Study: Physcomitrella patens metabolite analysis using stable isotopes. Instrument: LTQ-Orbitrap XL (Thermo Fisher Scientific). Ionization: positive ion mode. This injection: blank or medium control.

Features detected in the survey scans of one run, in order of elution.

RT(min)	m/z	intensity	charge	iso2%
19.87	280.176	6.1e3	-	-
19.96	227.150	1.2e4	-	-
19.96	578.249	3.1e3	-	-
20.04	273.217	5.4e3	-	-
20.09	218.139	3.4e3	-	-
20.13	536.328	4.4e3	-	-
20.13	208.154	3.2e3	-	-
20.13	256.264	2.9e3	-	-
20.17	152.017	5.5e3	-	-
20.17	203.139	5.0e3	-	-
20.17	578.362	2.8e3	-	-
20.21	191.128	5.8e3	-	-
20.26	109.022	5.7e3	-	-
20.26	194.147	4.2e3	-	-
20.26	578.323	3.0e3	-	-
20.34	203.175	3.0e3	-	-
20.39	110.522	5.3e3	-	-
20.39	117.091	4.6e3	-	-
20.43	215.125	4.9e3	-	-
20.51	161.469	3.6e3	-	-
20.56	203.139	6.7e3	-	-
20.56	580.354	4.7e3	-	-
20.56	110.008	4.2e3	-	-
20.56	364.342	3.5e3	-	-
20.56	176.972	3.2e3	-	-
20.60	578.205	5.4e3	-	-
20.60	464.358	4.2e3	-	-
20.60	259.050	4.1e3	-	-
20.60	413.266	3.7e3	-	-
20.60	188.626	3.6e3	-	-
20.60	578.178	3.3e3	-	-
20.60	195.091	3.2e3	-	-
20.60	314.010	3.0e3	-	-
20.60	167.034	2.9e3	-	-
20.60	212.149	2.9e3	-	-
20.64	300.217	4.4e3	-	-
20.69	473.259	5.0e3	-	-
20.69	578.218	3.9e3	-	-
20.73	198.390	4.1e3	-	-
20.73	758.222	3.2e3	-	-
